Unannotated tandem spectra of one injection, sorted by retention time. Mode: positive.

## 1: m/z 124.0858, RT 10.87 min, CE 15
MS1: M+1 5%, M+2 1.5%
{(110.088 : 440),(112.033 : 199),(117.893 : 213),(124.083 : 877),(124.087 : 999)}

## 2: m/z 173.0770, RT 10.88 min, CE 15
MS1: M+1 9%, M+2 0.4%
{(106.039 : 410),(131.074 : 246),(132.081 : 534),(134.067 : 410),(135.056 : 547),(145.073 : 192),(158.077 : 274),(158.098 : 999)}

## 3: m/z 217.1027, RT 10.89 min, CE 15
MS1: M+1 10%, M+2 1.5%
{(118.047 : 240),(120.067 : 391),(157.078 : 203),(161.056 : 216),(161.106 : 688),(176.080 : 297),(176.093 : 283),(189.089 : 203),(203.126 : 999)}

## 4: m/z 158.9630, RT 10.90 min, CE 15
{(118.064 : 999),(132.083 : 400),(142.062 : 822),(143.075 : 444),(146.082 : 644)}

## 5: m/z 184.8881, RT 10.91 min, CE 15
{(114.126 : 864),(131.071 : 307),(149.017 : 653),(156.080 : 999),(169.074 : 269)}

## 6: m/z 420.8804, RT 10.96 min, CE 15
{(146.981 : 408),(219.842 : 367),(227.066 : 408),(242.137 : 591),(297.246 : 347),(321.137 : 306),(335.400 : 999),(357.263 : 591),(359.653 : 571)}

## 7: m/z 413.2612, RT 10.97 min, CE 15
{(203.942 : 420),(235.260 : 380),(289.154 : 999),(326.283 : 600),(357.143 : 580),(361.248 : 420),(378.204 : 300),(413.265 : 697)}

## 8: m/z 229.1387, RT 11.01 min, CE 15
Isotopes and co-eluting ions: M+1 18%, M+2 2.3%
{(110.907 : 749),(123.992 : 477),(132.064 : 681),(132.956 : 583),(133.824 : 477),(137.882 : 795),(143.071 : 500),(144.883 : 454),(147.100 : 522),(150.149 : 636),(161.994 : 681),(171.090 : 568),(173.093 : 608),(173.113 : 999),(174.127 : 568),(190.046 : 772),(192.247 : 726),(194.031 : 590),(197.104 : 500),(198.243 : 522),(203.140 : 885),(205.027 : 500),(206.892 : 454),(207.836 : 568),(214.055 : 454),(215.208 : 749),(215.856 : 454),(219.006 : 636)}

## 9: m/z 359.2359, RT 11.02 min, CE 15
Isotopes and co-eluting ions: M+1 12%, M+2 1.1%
{(112.112 : 60),(158.032 : 133),(180.873 : 64),(201.873 : 69),(207.195 : 89),(208.254 : 77),(219.883 : 81),(239.023 : 117),(255.156 : 85),(268.294 : 56),(268.305 : 60),(274.908 : 149),(283.010 : 93),(289.154 : 60),(305.301 : 69),(313.195 : 189),(313.267 : 65),(316.733 : 73),(319.018 : 125),(322.238 : 97),(327.083 : 93),(327.362 : 81),(328.206 : 93),(329.151 : 56),(335.232 : 77),(359.232 : 977),(359.239 : 999)}

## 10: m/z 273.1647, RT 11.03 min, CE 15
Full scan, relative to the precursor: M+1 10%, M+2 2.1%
{(105.070 : 111),(136.074 : 115),(160.111 : 181),(184.862 : 82),(185.119 : 169),(197.078 : 117),(202.088 : 99),(232.070 : 105),(273.165 : 999)}

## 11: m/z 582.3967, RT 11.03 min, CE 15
{(106.017 : 26),(158.966 : 103),(174.937 : 42),(184.888 : 35),(187.966 : 26),(226.953 : 92),(227.202 : 35),(252.972 : 49),(254.225 : 40),(296.817 : 73),(312.826 : 49),(343.214 : 33),(349.294 : 37),(394.145 : 64),(444.785 : 24),(468.904 : 28),(489.129 : 26),(536.822 : 26),(582.394 : 999)}

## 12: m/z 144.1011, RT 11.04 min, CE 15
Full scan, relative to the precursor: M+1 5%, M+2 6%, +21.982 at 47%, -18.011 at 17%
{(143.073 : 999)}

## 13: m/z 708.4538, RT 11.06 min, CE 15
{(121.939 : 57),(123.896 : 85),(233.836 : 68),(292.263 : 62),(346.990 : 75),(350.700 : 94),(378.408 : 57),(400.412 : 60),(402.926 : 74),(425.846 : 60),(458.330 : 58),(475.824 : 84),(499.828 : 72),(505.161 : 58),(508.931 : 57),(509.465 : 57),(528.268 : 89),(551.186 : 65),(566.978 : 62),(569.419 : 70),(571.230 : 58),(575.141 : 55),(595.482 : 55),(658.892 : 67),(672.160 : 68),(693.118 : 72),(708.445 : 324),(708.463 : 999)}

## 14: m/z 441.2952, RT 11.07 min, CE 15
{(197.032 : 932),(214.123 : 592),(231.134 : 500),(239.857 : 866),(240.142 : 566),(243.055 : 999),(266.963 : 500),(274.017 : 500),(289.059 : 966),(295.845 : 633),(305.013 : 500),(331.009 : 466),(345.302 : 633),(356.964 : 500),(358.848 : 866),(361.368 : 500),(381.735 : 899),(383.748 : 500),(394.418 : 899),(405.700 : 799),(411.455 : 699),(441.291 : 966)}

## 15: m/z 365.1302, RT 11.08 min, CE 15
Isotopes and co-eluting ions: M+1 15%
{(134.919 : 168),(182.075 : 154),(196.980 : 121),(208.248 : 101),(251.089 : 181),(274.097 : 126),(358.985 : 127),(365.131 : 999)}

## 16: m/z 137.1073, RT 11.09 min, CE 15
{(121.088 : 452),(137.108 : 999)}

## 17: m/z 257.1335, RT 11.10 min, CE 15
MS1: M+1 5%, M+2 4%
{(110.082 : 464),(112.957 : 568),(121.077 : 349),(135.089 : 407),(136.088 : 375),(162.207 : 518),(181.088 : 268),(189.114 : 999),(200.103 : 392),(203.129 : 392),(216.073 : 285),(226.094 : 500),(226.156 : 375),(243.139 : 696),(257.133 : 439)}

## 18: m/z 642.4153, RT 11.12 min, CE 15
{(150.811 : 90),(159.884 : 83),(171.049 : 97),(172.065 : 80),(201.028 : 117),(251.297 : 76),(263.029 : 124),(267.086 : 131),(270.789 : 113),(292.817 : 85),(319.068 : 97),(321.894 : 83),(331.314 : 78),(407.234 : 85),(433.819 : 108),(487.483 : 83),(506.977 : 83),(518.996 : 147),(527.652 : 90),(528.554 : 94),(541.317 : 83),(553.940 : 78),(578.118 : 92),(582.551 : 80),(588.103 : 78),(598.255 : 94),(620.638 : 90),(642.417 : 999)}

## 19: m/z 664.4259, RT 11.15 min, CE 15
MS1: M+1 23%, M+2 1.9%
{(105.070 : 400),(123.940 : 320),(200.862 : 420),(200.952 : 440),(236.126 : 480),(263.160 : 360),(270.147 : 300),(311.290 : 480),(312.892 : 480),(415.859 : 440),(417.379 : 999),(473.517 : 659),(543.385 : 420),(598.889 : 420),(607.386 : 599),(628.300 : 420),(628.880 : 639),(647.415 : 380),(664.424 : 405)}

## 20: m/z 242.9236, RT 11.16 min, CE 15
{(118.065 : 674),(124.085 : 481),(132.069 : 999),(141.068 : 372),(144.078 : 441),(145.087 : 325),(157.077 : 418),(169.048 : 441),(169.072 : 325),(183.063 : 349),(191.939 : 349),(201.134 : 720),(202.143 : 349),(211.119 : 325)}

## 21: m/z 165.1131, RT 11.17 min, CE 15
{(106.052 : 326),(121.065 : 571),(123.090 : 489),(136.097 : 999),(147.095 : 408),(150.027 : 306)}

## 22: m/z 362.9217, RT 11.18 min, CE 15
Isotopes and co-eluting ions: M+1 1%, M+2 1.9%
{(173.872 : 692),(252.094 : 730),(266.152 : 999),(278.183 : 999),(292.106 : 884)}

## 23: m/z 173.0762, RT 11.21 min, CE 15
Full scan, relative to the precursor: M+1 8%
{(105.069 : 476),(106.086 : 404),(133.074 : 452),(144.075 : 333),(145.079 : 333),(157.075 : 999),(162.094 : 452)}

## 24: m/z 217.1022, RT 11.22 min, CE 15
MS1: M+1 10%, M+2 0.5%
{(108.081 : 768),(132.076 : 999),(134.094 : 768),(147.101 : 999),(159.090 : 730),(173.103 : 615),(202.099 : 807),(205.075 : 538)}

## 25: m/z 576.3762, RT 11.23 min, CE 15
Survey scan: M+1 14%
{(173.999 : 58),(189.004 : 55),(289.959 : 44),(303.890 : 38),(338.870 : 52),(353.279 : 74),(361.268 : 69),(364.421 : 47),(374.127 : 52),(454.765 : 41),(490.373 : 52),(528.069 : 82),(529.340 : 66),(537.641 : 110),(564.171 : 88),(576.373 : 999)}

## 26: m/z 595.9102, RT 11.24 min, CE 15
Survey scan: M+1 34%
{(174.935 : 435),(189.088 : 922),(198.865 : 384),(200.860 : 947),(238.875 : 410),(257.923 : 589),(299.161 : 359),(340.356 : 384),(349.340 : 359),(376.422 : 384),(396.797 : 768),(401.800 : 512),(406.698 : 359),(569.135 : 999),(572.863 : 538)}

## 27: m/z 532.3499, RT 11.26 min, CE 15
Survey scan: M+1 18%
{(114.877 : 107),(210.927 : 112),(215.030 : 79),(223.797 : 83),(240.230 : 70),(243.073 : 83),(279.294 : 75),(288.003 : 75),(289.959 : 127),(297.091 : 75),(306.856 : 90),(337.861 : 81),(349.351 : 105),(350.279 : 107),(363.170 : 112),(381.447 : 77),(434.835 : 92),(440.033 : 75),(461.364 : 90),(482.136 : 101),(485.231 : 92),(496.269 : 94),(496.558 : 77),(500.124 : 127),(515.154 : 79),(516.695 : 81),(528.835 : 86),(532.346 : 999)}

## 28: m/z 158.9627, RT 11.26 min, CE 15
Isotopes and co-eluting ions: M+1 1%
{(110.869 : 999),(115.050 : 443),(118.061 : 577),(143.068 : 577),(147.076 : 425)}

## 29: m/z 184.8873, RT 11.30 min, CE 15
{(130.119 : 517),(145.076 : 999),(148.083 : 582),(156.080 : 930)}

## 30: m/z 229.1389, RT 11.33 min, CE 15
{(102.890 : 433),(116.909 : 490),(121.026 : 799),(124.916 : 781),(143.911 : 400),(144.079 : 381),(148.083 : 436),(150.075 : 418),(155.058 : 654),(157.162 : 381),(170.070 : 490),(174.101 : 472),(177.194 : 400),(180.080 : 363),(181.906 : 636),(185.092 : 654),(187.772 : 563),(188.989 : 454),(189.110 : 363),(196.202 : 363),(199.042 : 999),(205.225 : 400),(212.918 : 454),(215.924 : 436),(218.205 : 363),(220.096 : 618),(222.831 : 454),(227.123 : 527)}

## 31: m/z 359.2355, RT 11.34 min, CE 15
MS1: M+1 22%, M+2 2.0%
{(109.956 : 26),(117.068 : 52),(131.085 : 33),(156.829 : 92),(158.085 : 68),(175.036 : 42),(177.085 : 24),(184.891 : 28),(203.179 : 26),(204.187 : 33),(211.116 : 78),(216.089 : 50),(231.920 : 68),(232.139 : 31),(255.145 : 75),(269.295 : 50),(275.255 : 43),(278.081 : 26),(280.334 : 28),(313.329 : 42),(314.191 : 52),(321.144 : 35),(322.140 : 61),(331.899 : 76),(333.144 : 28),(338.021 : 61),(359.237 : 999)}

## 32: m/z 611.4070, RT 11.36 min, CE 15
{(152.949 : 279),(158.962 : 705),(192.021 : 323),(253.877 : 426),(259.051 : 265),(266.994 : 265),(269.170 : 838),(270.848 : 353),(271.851 : 397),(281.927 : 426),(285.216 : 411),(300.055 : 309),(311.295 : 441),(312.969 : 411),(355.067 : 529),(357.074 : 294),(363.069 : 749),(363.252 : 338),(401.147 : 250),(451.231 : 338),(464.471 : 250),(480.915 : 294),(499.913 : 646),(500.149 : 485),(518.493 : 309),(546.268 : 279),(546.547 : 999),(571.081 : 426)}

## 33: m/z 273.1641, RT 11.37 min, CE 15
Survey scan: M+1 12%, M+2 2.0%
{(117.051 : 394),(130.064 : 367),(135.089 : 367),(143.083 : 319),(145.076 : 367),(152.062 : 365),(170.094 : 214),(173.082 : 397),(180.079 : 504),(193.079 : 275),(201.031 : 626),(213.024 : 336),(230.071 : 229),(230.185 : 260),(273.164 : 999)}

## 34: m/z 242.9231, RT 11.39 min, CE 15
{(105.039 : 547),(107.056 : 785),(107.965 : 547),(109.088 : 690),(111.098 : 642),(112.099 : 880),(122.058 : 567),(124.089 : 523),(125.961 : 571),(126.984 : 500),(127.842 : 500),(132.102 : 476),(134.022 : 714),(145.137 : 856),(164.024 : 738),(167.877 : 690),(170.182 : 476),(174.956 : 571),(175.168 : 666),(176.096 : 761),(179.195 : 500),(184.964 : 738),(213.991 : 500),(217.189 : 666),(225.797 : 999),(227.818 : 619),(237.212 : 785),(238.891 : 476)}

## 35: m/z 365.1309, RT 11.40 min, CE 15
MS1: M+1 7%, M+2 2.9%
{(146.082 : 322),(159.113 : 370),(171.953 : 317),(176.015 : 274),(178.978 : 306),(189.121 : 354),(242.064 : 242),(258.327 : 226),(277.137 : 709),(283.334 : 274),(286.068 : 419),(300.122 : 226),(301.085 : 226),(328.733 : 387),(328.829 : 322),(347.683 : 242),(348.807 : 306),(356.076 : 258),(365.133 : 999)}

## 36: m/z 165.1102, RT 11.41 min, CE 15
{(104.084 : 575),(111.093 : 539),(120.081 : 999),(120.086 : 371),(124.086 : 623),(149.071 : 399)}

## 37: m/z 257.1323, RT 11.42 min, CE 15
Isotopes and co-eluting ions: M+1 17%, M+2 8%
{(117.055 : 999),(129.065 : 514),(145.076 : 400),(160.110 : 571),(178.107 : 485),(189.050 : 885),(198.098 : 657),(204.168 : 485),(215.188 : 542),(242.137 : 542),(257.131 : 828)}

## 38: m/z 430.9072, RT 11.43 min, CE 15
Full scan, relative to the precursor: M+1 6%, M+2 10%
{(140.153 : 326),(157.100 : 369),(158.027 : 434),(158.965 : 456),(161.018 : 999),(226.946 : 369),(311.291 : 348),(352.126 : 434),(363.203 : 760),(388.922 : 369)}

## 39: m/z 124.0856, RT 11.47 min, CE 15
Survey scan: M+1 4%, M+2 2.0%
{(101.919 : 136),(104.883 : 115),(104.962 : 136),(109.042 : 107),(117.064 : 100),(119.082 : 129),(124.085 : 999)}

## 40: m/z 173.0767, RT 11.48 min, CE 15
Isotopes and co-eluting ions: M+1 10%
{(116.047 : 468),(119.021 : 437),(132.080 : 749),(133.071 : 437),(133.078 : 999),(144.079 : 713),(145.074 : 500),(146.061 : 437),(146.093 : 999),(146.827 : 500),(157.088 : 749),(158.072 : 624),(171.095 : 812)}

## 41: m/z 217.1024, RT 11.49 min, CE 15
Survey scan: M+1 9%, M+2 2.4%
{(119.068 : 585),(130.064 : 414),(133.083 : 999),(136.092 : 463),(160.106 : 341),(172.110 : 341),(175.097 : 682),(177.046 : 405),(177.146 : 366),(201.096 : 634),(217.104 : 828)}

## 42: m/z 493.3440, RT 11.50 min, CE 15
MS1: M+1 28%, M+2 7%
{(127.110 : 351),(165.014 : 481),(286.197 : 518),(298.347 : 518),(330.155 : 592),(357.130 : 577),(357.141 : 633),(357.151 : 351),(358.150 : 999),(364.295 : 407),(403.217 : 518),(413.318 : 479),(413.324 : 231),(439.472 : 518),(460.988 : 259),(464.872 : 278),(472.354 : 518)}

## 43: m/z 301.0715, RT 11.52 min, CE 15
{(102.074 : 714),(135.089 : 408),(137.073 : 449),(139.082 : 612),(140.031 : 591),(140.101 : 836),(145.995 : 489),(155.052 : 408),(157.827 : 999),(163.018 : 428),(174.956 : 469),(185.968 : 387),(188.785 : 428),(193.080 : 489),(200.084 : 407),(203.248 : 469),(212.230 : 469),(212.887 : 652),(224.751 : 836),(236.112 : 652),(241.909 : 591),(245.101 : 408),(254.982 : 632),(260.037 : 428),(267.856 : 571),(276.302 : 632),(283.019 : 428),(291.956 : 449)}

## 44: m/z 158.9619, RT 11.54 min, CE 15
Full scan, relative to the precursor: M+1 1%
{(115.055 : 811),(117.068 : 655),(120.053 : 718),(120.079 : 999),(139.070 : 555)}

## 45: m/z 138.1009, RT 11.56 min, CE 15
{(122.060 : 999),(138.098 : 644)}

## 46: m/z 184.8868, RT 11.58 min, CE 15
{(101.926 : 441),(103.879 : 441),(110.121 : 411),(125.985 : 734),(129.884 : 529),(130.064 : 999),(132.143 : 527),(139.832 : 441),(142.008 : 999),(150.862 : 969),(156.098 : 705),(158.986 : 441),(159.099 : 529),(161.957 : 441),(164.973 : 676),(171.000 : 617),(174.116 : 676),(179.215 : 587),(182.917 : 441)}

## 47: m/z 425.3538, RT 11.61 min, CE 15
{(128.952 : 150),(161.016 : 118),(185.125 : 157),(271.096 : 134),(287.084 : 393),(301.167 : 165),(357.141 : 999),(358.147 : 228),(370.158 : 236),(386.235 : 126)}

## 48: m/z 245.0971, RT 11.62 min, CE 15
{(117.056 : 187),(124.085 : 999),(124.131 : 161),(161.114 : 152),(164.104 : 259),(173.106 : 196),(193.138 : 196),(201.125 : 134),(201.139 : 143),(206.004 : 259),(218.080 : 134)}

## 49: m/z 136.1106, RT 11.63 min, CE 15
{(106.040 : 484),(109.009 : 575),(119.057 : 636),(120.081 : 605),(122.055 : 999),(136.111 : 605)}

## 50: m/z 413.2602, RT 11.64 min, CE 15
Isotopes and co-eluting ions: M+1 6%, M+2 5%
{(217.099 : 395),(257.074 : 999),(304.013 : 946),(309.180 : 605),(373.112 : 789),(373.207 : 447),(413.258 : 809)}

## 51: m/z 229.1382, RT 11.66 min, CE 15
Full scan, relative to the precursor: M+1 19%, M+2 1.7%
{(101.909 : 444),(102.025 : 555),(123.035 : 555),(134.072 : 943),(138.088 : 860),(150.164 : 860),(151.962 : 525),(153.986 : 472),(154.059 : 527),(154.892 : 500),(160.108 : 916),(160.155 : 555),(163.157 : 500),(170.003 : 500),(172.114 : 638),(178.789 : 666),(189.110 : 749),(190.091 : 638),(194.133 : 860),(195.992 : 999),(196.088 : 583),(199.967 : 444),(201.041 : 971),(206.997 : 749),(212.750 : 444),(214.104 : 611),(219.077 : 694),(220.086 : 500)}

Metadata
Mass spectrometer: Waters SYNAPT G2-S
